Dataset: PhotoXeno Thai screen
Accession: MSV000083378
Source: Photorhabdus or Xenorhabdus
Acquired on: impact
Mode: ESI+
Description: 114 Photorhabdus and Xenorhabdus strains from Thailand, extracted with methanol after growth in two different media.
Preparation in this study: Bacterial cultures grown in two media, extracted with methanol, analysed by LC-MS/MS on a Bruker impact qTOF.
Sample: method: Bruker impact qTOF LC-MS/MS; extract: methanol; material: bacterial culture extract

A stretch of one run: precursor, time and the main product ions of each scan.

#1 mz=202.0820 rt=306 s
Product m/z: 95.0583 96.0807 101.0717 103.0533 104.0490 105.0335 115.0527 116.9753 117.0567 118.0639 119.0706 120.0795 130.0656 130.0858 131.0705 132.0811 145.0736 151.1216 152.0505 154.0652 154.1219 155.0601 156.0793 156.1003 157.0779 158.0845 159.0881 164.0711 165.0721 171.0903 184.1119 186.0904 190.0777 199.1223 200.1271 202.0780
rel_int: 72 88 999 395 104 265 119 80 415 925 211 326 139 84 108 163 146 85 77 450 344 141 236 100 74 477 86 234 93 74 95 74 72 134 143 206

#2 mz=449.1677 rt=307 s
Product m/z: 130.0858 131.0901 203.0851 228.0811 230.0959 231.0987 232.1125 233.1148 242.1187 244.0956 248.1077 258.0909 259.0948 260.1302 274.0868 275.0887 276.1019 292.0957 302.0813 316.1689 320.0913 358.2272 361.1911 405.1815
rel_int: 999 65 84 52 160 44 167 35 52 20 39 115 22 20 123 21 73 24 76 48 98 47 81 30

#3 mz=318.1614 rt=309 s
Product m/z: 103.0526 105.0326 108.0788 110.0955 117.0684 118.0648 120.0806 129.0696 130.0652 141.0689 144.0795 146.0945 153.0702 154.0848 156.0811 168.0807 169.0881 170.0971 172.0769 172.1106 184.1116 186.0914 188.1068 190.0852 196.1114 197.1065 198.1154 204.0838 210.1270 212.1413 226.1097 244.1201 256.1346 271.1212 273.1416 299.1178
rel_int: 214 295 213 549 236 321 214 163 159 266 564 179 192 335 365 213 241 288 172 155 476 201 203 186 172 295 861 370 296 435 159 999 283 332 167 211

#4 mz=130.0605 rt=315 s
Product m/z: 95.0498 102.0477 103.0532 104.0561 105.0454 106.0308 106.0447 113.9655 117.0538 128.0477 128.0615
rel_int: 36 70 999 77 50 22 36 31 84 228 115

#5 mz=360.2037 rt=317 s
Product m/z: 99.0426 100.0501 102.0662 111.0434 120.0811 122.0649 124.0799 128.0695 128.1065 131.0701 132.0671 133.0855 144.0768 155.0703 161.1071 166.0903 177.1122 188.1039 202.1234 205.1011 210.1149 215.0766 216.1021 220.0888 221.1365 225.1377 228.1013 230.1164 234.1124 249.1240 270.1483 297.1585 315.1634 337.1723 357.1673
rel_int: 130 98 94 81 77 215 131 237 80 144 72 999 721 211 69 433 323 186 86 72 77 211 102 169 72 99 190 183 116 110 140 188 83 177 70

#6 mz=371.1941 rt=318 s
Product m/z: 103.0528 111.0433 114.0890 116.0699 128.0690 129.0544 130.0642 130.0859 133.0862 138.0322 147.0371 147.1110 154.0474 160.0449 166.0878 177.1113 185.1082 198.0527 204.0480 226.0868 228.1256 238.0979 253.1017 258.1107 281.1291 281.1878 326.1671 342.1844 349.1534 357.1764 367.1337 367.1698 367.2569 368.1550 368.1902 371.1951
rel_int: 843 374 478 961 724 838 625 639 999 535 417 369 776 587 355 502 744 431 355 355 658 355 554 928 947 412 369 516 417 383 990 431 402 564 374 686

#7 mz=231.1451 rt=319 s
Product m/z: 97.0388 103.0506 104.0521 105.0342 108.0797 110.0586 111.0524 115.0548 117.0574 118.0648 120.0789 128.0616 129.0699 130.0645 130.0851 132.0650 143.0708 143.0861 144.0801 150.0591 153.0676 156.0791 162.0548 164.0710 170.0600 172.1113 183.0974 186.0904 186.1127 198.1154 202.0778 215.0860 216.0912 227.1573 228.0993 228.1598
rel_int: 539 361 580 669 429 392 549 382 502 591 999 413 371 507 324 544 398 382 649 434 408 565 466 403 340 460 377 345 601 330 612 591 345 450 492 486

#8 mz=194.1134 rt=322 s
Product m/z: 96.0429 98.0590 103.0543 105.0689 106.0635 107.0564 107.0704 108.0788 117.0571 118.0656 120.0808 122.0604 122.0961 124.1135 133.0758 134.0950 135.0433 135.0906 136.0746 136.1085 148.1120 150.0912 151.0953 152.1069 152.1286 153.0677 154.0721 163.0870 164.0887 164.1073 167.1539 169.1347 176.1055 182.9840 191.0861 191.1193
rel_int: 399 295 212 232 113 103 108 93 205 320 401 93 91 155 101 184 108 190 160 130 275 516 89 625 108 99 182 999 174 937 106 106 152 91 227 162

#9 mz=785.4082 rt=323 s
Product m/z: 99.0429 111.0439 113.0597 125.0595 133.0849 134.0871 154.0470 155.0703 156.0731 173.0789 176.1021 177.1119 199.0719 199.0972 199.1756 227.0929 228.1041 284.1783 290.0790 291.0857 350.1853 403.1296 404.1329 405.1368 553.2150 763.4240 764.4366 780.4579 781.4576 782.4639 785.4107
rel_int: 11 8 7 8 46 9 7 13 6 7 6 20 7 6 5 5 5 5 7 6 5 119 20 9 6 9 10 10 16 11 999

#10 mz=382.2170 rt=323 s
Product m/z: 99.0430 102.0672 104.0520 111.0424 120.0799 121.0820 122.0630 129.0538 130.0857 132.0649 133.0679 133.0853 144.0768 147.1123 155.0695 159.0770 166.0903 175.0972 177.1125 188.1034 204.1381 205.1418 210.1156 221.1396 222.0951 223.0971 232.1324 250.0896 263.1031 266.1169 290.1187 336.1250 359.1848 378.2407 379.1664 380.1668
rel_int: 59 29 75 78 513 55 61 26 91 999 58 345 201 212 26 45 128 26 127 81 68 34 34 31 271 49 53 70 60 25 24 63 25 36 82 37

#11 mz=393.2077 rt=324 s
Product m/z: 99.0417 104.0517 111.0428 114.0547 120.0804 130.0636 131.0486 133.0859 144.0766 149.0235 160.0453 174.0901 177.1116 182.0608 186.0899 215.0938 222.0937 226.0507 228.0637 232.1203 234.1136 235.1223 244.0604 246.0761 247.0789 252.1264 253.1339 258.1336 282.1151 295.1646 300.0868 347.1743 348.0911 349.1551 391.1687 393.2090
rel_int: 157 179 134 426 182 166 197 454 161 502 208 193 331 338 170 139 211 309 140 215 158 375 999 581 161 215 154 209 179 170 157 188 178 151 417 217

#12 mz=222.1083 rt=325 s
Product m/z: 95.0495 103.0533 104.0470 105.0324 105.0444 106.0358 106.0640 115.0528 117.0574 119.0734 120.0802 121.0268 121.0817 130.0651 131.0490 134.0859 134.9556 141.0699 146.0994 153.0696 158.0862 165.0694 166.0779 168.0808 172.0970 178.0785 179.0850 180.0823 181.1013 189.0693 190.0797 190.1098 191.0847 192.0929 197.1073 200.1060
rel_int: 31 999 32 62 28 36 41 22 28 22 334 32 54 31 82 22 49 48 27 52 34 226 317 22 25 47 100 24 326 25 33 24 220 35 45 24

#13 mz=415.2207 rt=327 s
Product m/z: 99.0429 111.0432 129.0553 133.0853 144.0764 149.0238 155.0695 166.0901 170.0965 177.1115 196.0756 208.0997 210.1165 230.1135 241.1358 252.1273 261.1312 263.1487 274.1399 281.2006 297.1967 305.1568 307.1817 327.2069 347.1660 349.1850 353.1867 354.1891 371.1959 372.2005 375.1989 391.1945 393.2091 399.1537 400.1360 415.2239
rel_int: 397 289 132 999 322 174 150 129 261 242 487 146 247 245 106 270 115 129 143 197 374 255 172 390 187 193 690 199 685 131 139 164 240 133 114 115

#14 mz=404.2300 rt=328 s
Product m/z: 99.0432 100.0504 102.0657 111.0432 111.0723 113.0593 116.0697 117.0898 122.0641 124.0797 125.0597 129.0536 131.0699 133.0855 134.0884 144.0771 155.0695 155.0979 166.0913 175.0964 177.1122 188.1032 197.1083 199.0962 210.1177 217.1066 219.1228 221.1383 232.1291 239.1491 241.1360 261.1326 263.1497 290.0810 349.1849 402.2013
rel_int: 209 139 51 193 34 54 41 38 198 56 42 89 76 999 65 357 153 38 186 106 262 87 72 52 47 42 79 57 36 40 91 32 62 31 43 56

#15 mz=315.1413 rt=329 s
Product m/z: 95.0595 104.0514 105.0327 105.0691 112.0870 117.0681 118.0634 120.0801 121.0278 130.0640 131.0494 138.0657 138.1037 144.0447 149.0282 153.0521 154.0636 157.0740 186.1099 190.0843 195.1255 198.0904 218.0820 219.0588 222.0653 223.0726 243.1016 255.1502 266.0873 266.1273 270.1105 271.1150 271.1776 300.1138 301.1155 313.1519
rel_int: 662 439 328 136 454 125 165 112 414 157 155 198 353 186 184 136 108 216 134 132 148 114 157 118 486 200 152 240 125 111 751 241 108 999 190 115

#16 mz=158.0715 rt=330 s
Product m/z: 95.0596 96.0638 97.9921 102.0333 103.0552 104.0483 104.9092 105.0583 106.0647 112.0858 115.0531 117.0559 118.0642 120.0210 120.0431 121.0284 122.0307 128.0605 129.0527 130.0395 130.0650 131.0247 132.0449 132.0786 133.0513 134.0637 138.0481 138.0647 141.0684 144.0524 144.0802 152.0556 154.0502 155.0631 156.0704 156.0922
rel_int: 999 58 42 65 53 87 37 34 42 292 68 130 87 32 145 732 111 49 30 32 71 39 133 38 41 36 55 104 50 41 33 37 46 111 36 30

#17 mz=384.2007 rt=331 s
Product m/z: 102.0665 103.0189 104.0524 111.0718 114.0545 120.0803 121.0842 124.0798 129.1014 130.0852 131.0704 132.0648 133.0854 134.0692 134.0890 146.0936 147.1123 155.0986 168.1058 177.1120 178.1154 196.1691 199.1256 214.1801 215.1846 221.1368 222.0953 223.0972 242.1750 243.1767 246.1813 250.0902 263.1009 336.1247 381.1485 384.2023
rel_int: 452 21 38 58 23 404 55 358 146 255 33 927 999 21 59 110 603 258 47 318 23 44 47 548 21 62 236 44 157 21 32 46 22 34 22 21

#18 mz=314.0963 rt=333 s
Product m/z: 95.0592 96.0788 105.0318 112.0845 118.0644 120.0806 121.0298 121.0751 130.0850 134.0278 138.1013 144.0431 144.0827 151.1205 156.0433 164.0945 171.1509 177.0674 184.0776 189.1027 191.0862 193.0801 198.0923 213.1354 222.0651 226.0846 227.1524 230.0952 238.1234 240.1439 268.0647 270.1110 271.1171 271.1773 300.1131 301.1169
rel_int: 189 75 95 74 131 111 124 88 120 69 95 175 92 66 93 65 66 95 83 77 85 78 63 76 397 81 79 66 65 72 65 579 84 90 999 252

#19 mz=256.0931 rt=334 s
Product m/z: 96.0434 98.0584 106.0642 107.0687 108.0798 110.0590 111.0433 112.0506 112.0750 116.0490 122.0954 124.0750 124.1111 128.0700 129.0540 130.0849 133.0878 134.0968 136.0749 138.0546 138.0905 139.0534 140.1058 148.1114 149.1141 152.0699 152.1064 153.1093 166.1228 167.1260 168.1393 180.0661 194.0603 194.1178 195.1209 212.1280
rel_int: 61 26 216 30 36 164 123 65 67 27 61 121 36 66 122 47 43 27 63 47 23 24 50 218 30 280 999 82 263 28 32 61 48 737 85 123

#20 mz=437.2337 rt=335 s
Product m/z: 99.0421 111.0433 116.0698 122.0642 128.0704 129.1025 133.0849 134.0881 138.0316 144.0771 147.0391 149.0267 160.0443 164.0726 166.0903 177.1115 185.1278 188.1049 197.1090 204.0699 210.1183 219.1197 249.1355 262.1472 274.1378 304.1351 305.1580 307.1779 390.1568 391.1976 394.1641 426.2505 433.2080 434.2054 435.1995 435.2958
rel_int: 323 238 189 187 166 170 999 159 348 372 149 266 187 200 202 380 372 206 179 153 153 142 159 140 195 164 162 142 202 149 142 142 187 195 210 504

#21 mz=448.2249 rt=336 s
Product m/z: 99.0432 100.0503 102.0673 111.0429 113.0585 122.0641 124.0800 125.0590 129.0539 131.0689 133.0853 134.0886 144.0777 155.0696 155.0992 166.0904 173.0804 175.0965 177.1122 188.1045 199.0959 211.1226 219.1232 239.1178 239.1465 241.1349 258.0921 263.1508 283.1077 285.1619 323.1553 327.2021 340.1800 385.1595 387.1696 448.2283
rel_int: 229 99 82 181 67 179 81 47 63 80 999 57 210 131 56 76 50 63 236 54 52 40 99 57 41 74 39 74 38 53 52 40 75 44 44 419

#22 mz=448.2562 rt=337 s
Product m/z: 99.0429 100.0507 102.0659 111.0431 113.0585 122.0649 124.0797 125.0589 129.0539 131.0693 133.0853 134.0885 137.0598 144.0777 155.0697 155.0971 156.0728 166.0914 173.0808 175.0962 177.1120 188.1043 197.1105 199.0956 199.1260 210.1180 219.1233 221.1378 241.1362 261.1324 263.1492 285.1614 327.2006 340.1833 361.1431 371.2274
rel_int: 171 58 60 194 58 166 44 48 94 100 999 83 39 225 149 62 35 119 57 118 297 57 51 49 39 38 138 62 109 37 91 103 43 34 52 34

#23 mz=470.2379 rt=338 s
Product m/z: 99.0438 111.0442 133.0855 144.0752 166.0877 177.1128 206.0672 208.1004 252.1281 266.0861 272.1254 274.1379 296.1534 303.1425 318.1687 318.6702 340.1793 375.2015 393.2111 437.2338 459.2502 459.7494 460.2499 467.2341 467.7359 468.2265 470.2411
rel_int: 12 10 38 6 7 15 6 6 9 8 6 12 11 6 7 6 10 6 7 6 45 9 5 32 17 6 999

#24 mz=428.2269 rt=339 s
Product m/z: 102.0663 111.0714 124.0797 131.0692 133.0852 134.0888 146.0937 155.0986 168.1077 175.0960 177.1122 178.1152 199.1251 221.1381 224.1255 265.1659 428.2307
rel_int: 394 48 299 25 999 47 130 238 30 23 335 29 78 107 29 25 170

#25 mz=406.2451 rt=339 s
Product m/z: 102.0656 105.0314 120.0785 124.0811 128.0701 130.0868 133.0854 140.0702 144.0426 155.0991 172.0764 177.1126 200.1077 201.1089 236.1071 244.0972 244.1296 245.1027 272.1416 298.1239 301.1680 302.1595 326.1361 327.1467 328.1307 333.1591 336.1209 344.1494 345.1605 363.1693 365.1846 370.1642 377.1506 403.1654 404.1984 406.2468
rel_int: 207 403 225 210 271 190 706 145 152 238 302 220 783 184 252 999 233 210 189 136 344 146 178 164 161 257 138 138 457 307 144 348 325 196 229 217

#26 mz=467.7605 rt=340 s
Product m/z: 95.0461 99.0434 100.0506 102.0654 111.0435 113.0579 122.0640 124.0802 125.0594 129.0528 131.0712 133.0851 134.0875 144.0773 155.0693 155.0979 166.0912 175.0957 177.1121 188.1030 197.1091 199.0958 210.1179 219.1248 221.1389 239.1532 241.1340 263.1471 285.1617 287.1485 327.2039 349.1865 371.2284 421.1269 459.2557 464.2533
rel_int: 40 200 57 96 215 45 167 83 50 55 93 999 68 196 191 62 160 85 396 71 83 57 38 69 89 39 78 81 80 38 56 42 62 38 43 121

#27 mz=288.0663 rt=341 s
Product m/z: 100.0197 103.0536 105.0320 109.0755 116.0493 117.0561 118.0644 120.0789 121.0105 128.1062 129.0690 130.0643 144.0447 146.0948 156.0799 158.0981 165.1030 166.0647 167.0726 168.0822 170.0969 173.1071 186.0549 186.0914 194.0934 195.0933 210.0823 211.1444 214.1219 223.0888 228.1052 238.0913 241.1331 242.0801 246.1150 266.0787
rel_int: 350 399 372 314 754 341 807 270 301 279 653 566 201 205 279 310 437 290 424 212 201 999 256 542 198 288 248 205 337 346 277 223 198 183 256 216

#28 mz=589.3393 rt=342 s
Product m/z: 95.0479 99.0432 111.0433 113.0591 131.0695 133.0853 134.0896 137.0588 151.0954 155.0699 175.0966 177.1121 178.1163 195.1236 199.0965 219.1228 221.1378 228.1294 239.1483 243.1228 250.1410 272.1546 283.1758 287.1481 316.1795 327.2016 331.1759 371.2273 375.2002 404.2335 415.2528 419.2258 426.2464 567.3290 586.3007 586.8080
rel_int: 56 43 73 57 77 999 61 53 35 90 75 284 27 84 91 36 48 26 64 88 43 41 67 115 29 55 59 36 37 28 26 33 26 32 56 27

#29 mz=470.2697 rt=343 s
Product m/z: 99.0425 100.0494 102.0662 111.0430 113.0590 122.0642 124.0788 129.0536 131.0687 133.0853 134.0887 144.0764 155.0699 155.0995 166.0904 175.0964 177.1120 178.1156 188.1038 197.1099 199.0974 199.1233 210.1173 219.1217 221.1385 232.1294 241.1361 243.1223 254.1437 285.1630 307.1728 327.2017 349.1827 437.2370 461.2657 461.7673
rel_int: 126 54 64 174 44 100 97 64 103 999 60 432 111 52 349 81 498 40 311 43 37 43 118 88 134 113 91 45 70 84 50 42 60 39 120 63

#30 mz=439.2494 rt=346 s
Product m/z: 105.0702 122.0632 133.0846 144.0767 146.0943 151.0860 155.0999 165.0998 166.0887 177.1102 192.1006 197.1273 199.0757 212.1060 218.0991 218.1185 230.7511 255.1863 273.0344 290.1165 312.9024 327.1978 351.1945 369.1490 394.1675 395.2222 396.2278 420.1180 420.1667 421.1330 435.1850 435.2431 436.1368 436.1926 437.1830 437.2318
rel_int: 146 146 999 247 126 136 134 131 351 274 119 218 141 391 121 363 129 146 180 129 148 139 141 148 131 522 148 381 163 161 166 119 143 163 245 242

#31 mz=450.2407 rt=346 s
Product m/z: 102.0665 111.0430 111.0725 117.0893 124.0800 130.0852 133.0854 134.0886 143.1174 146.0930 155.0982 168.1076 175.0960 177.1118 199.1250 218.1171 221.1385 230.0997 243.1511 265.1675 272.1447 359.1799 360.1831 361.1924 387.1706 405.1835 447.1565 448.2304 450.2445
rel_int: 370 21 56 22 298 30 999 91 43 131 356 59 39 411 150 43 129 22 51 87 21 48 21 24 37 40 22 30 45

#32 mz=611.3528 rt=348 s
Product m/z: 95.0482 99.0429 111.0429 113.0591 131.0694 133.0853 134.0887 137.0589 151.0962 155.0695 157.0855 175.0961 177.1120 178.1163 195.1223 199.0965 219.1230 221.1381 239.1486 243.1237 250.1417 265.1656 283.1747 287.1490 294.1675 316.1805 327.2015 331.1768 338.1943 371.2281 375.2024 415.2538 419.2273 459.2797 463.2532 611.3502
rel_int: 33 28 81 40 54 999 58 30 36 72 28 60 351 33 90 63 40 76 105 67 30 28 92 93 32 26 71 55 24 61 62 44 34 27 28 246

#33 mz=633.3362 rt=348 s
Product m/z: 95.0479 99.0430 111.0432 113.0588 117.0900 131.0697 133.0853 134.0887 137.0601 155.0698 175.0963 177.1120 178.1161 195.1227 199.0962 219.1237 221.1385 239.1503 243.1226 261.1327 283.1743 287.1485 292.1172 305.1566 327.2030 331.1743 371.2281 375.1999 393.2121 437.2351 622.3467 622.8499 630.3297 630.8356 631.3593 633.3381
rel_int: 23 17 32 28 19 30 421 35 19 31 25 142 19 28 36 15 38 33 40 17 30 40 28 16 21 31 14 20 14 21 53 41 73 30 27 999

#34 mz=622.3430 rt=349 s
Product m/z: 95.0475 111.0426 131.0703 132.0645 133.0854 137.0582 140.0695 144.0770 155.0701 177.1117 199.0972 217.1053 221.1383 243.1221 252.1250 257.1270 261.1310 283.1721 287.1477 292.1180 305.1586 314.0995 330.0704 331.1740 348.0774 349.1836 363.1714 393.2095 437.2374 438.2395 481.2631 525.2896 526.2916 569.3172 611.8594 622.3470
rel_int: 81 83 60 68 999 70 81 65 66 249 66 103 82 89 58 126 140 62 120 178 186 106 197 103 86 217 103 223 146 58 132 108 61 63 91 540

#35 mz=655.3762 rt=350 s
Product m/z: 95.0478 111.0435 131.0698 132.0648 133.0852 134.0889 155.0701 175.0965 177.1120 195.1225 199.0959 217.1046 221.1380 239.1494 243.1222 261.1312 265.1654 283.1743 287.1487 292.1169 305.1584 327.2010 331.1753 349.1831 375.2001 393.2100 437.2348 481.2610 525.2896 644.3604 644.8619 645.3621 652.3433 652.8493 652.8705 653.3733
rel_int: 58 71 73 186 999 76 52 74 340 51 71 62 83 49 101 73 49 77 105 183 69 67 64 73 60 67 64 59 50 206 217 64 367 156 178 142

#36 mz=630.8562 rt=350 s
Product m/z: 95.0478 99.0433 111.0431 113.0591 117.0897 131.0697 133.0854 134.0889 137.0594 151.0963 155.0699 157.0860 175.0964 177.1122 178.1159 195.1226 199.0960 219.1234 221.1384 239.1488 243.1228 250.1422 265.1651 283.1757 287.1489 292.1171 294.1667 327.2012 331.1760 371.2273 375.2011 415.2539 419.2276 463.2545 622.3461 630.8601
rel_int: 47 38 74 46 25 64 999 56 47 26 70 32 49 356 30 71 71 29 59 106 62 26 22 79 84 24 28 47 65 40 56 35 30 24 27 24

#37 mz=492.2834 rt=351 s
Product m/z: 102.0665 111.0726 124.0796 133.0854 134.0901 140.0702 144.0769 146.0918 155.0988 166.0892 173.0825 175.0961 177.1126 178.1169 188.1034 199.1261 199.1805 210.1159 221.1363 228.1037 232.1300 243.1222 243.1526 254.1445 257.1273 258.1336 261.1281 265.1645 276.1537 279.1126 292.1287 298.1712 320.1825 483.2796 483.7825
rel_int: 333 32 155 999 70 115 250 119 162 243 44 32 372 29 122 96 29 142 62 31 90 40 72 70 126 31 31 40 42 45 29 46 30 221 77

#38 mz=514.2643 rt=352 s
Product m/z: 112.0747 122.0643 133.0852 140.0703 141.0734 144.0765 155.0698 155.0982 166.0901 175.0965 177.1118 188.1032 210.1154 221.1395 232.1287 234.1123 241.1349 254.1441 257.1283 258.1314 259.1335 265.1628 276.1545 279.1102 298.1701 305.1577 382.1796 430.2482 456.2297 474.2383 505.2915 505.7952 514.2698
rel_int: 179 24 371 850 72 209 29 23 124 29 122 141 64 42 60 43 21 24 999 166 22 25 39 24 24 20 84 22 22 79 89 52 110

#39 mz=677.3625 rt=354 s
Product m/z: 95.0480 99.0430 111.0433 113.0590 131.0694 133.0852 134.0889 137.0585 155.0700 175.0961 177.1118 195.1223 199.0963 221.1383 239.1497 243.1227 261.1313 283.1747 287.1484 305.1577 327.2017 331.1750 349.1839 371.2275 375.2012 393.2108 437.2357 481.2597 525.2880 666.3719 666.8774 667.3767 674.3555 674.8781 675.3824 677.3638
rel_int: 15 11 24 14 17 274 16 16 21 19 98 15 18 21 16 22 14 14 23 17 17 15 15 13 15 13 16 13 12 56 36 17 61 30 29 999

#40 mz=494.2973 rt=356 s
Product m/z: 102.0664 111.0714 113.0568 124.0800 131.0700 133.0854 134.0885 146.0941 155.0988 156.1024 166.0884 175.0975 177.1122 178.1159 190.1192 197.1296 199.1252 213.1619 218.1163 221.1383 243.1514 244.1564 265.1635 266.1664 279.1710 283.1755 353.2175 437.2372 479.2433 491.2574 491.9089 492.2508 492.7495
rel_int: 252 63 26 189 31 999 49 130 357 28 41 38 477 34 32 44 207 36 24 172 83 23 84 22 26 22 20 30 23 24 37 52 26
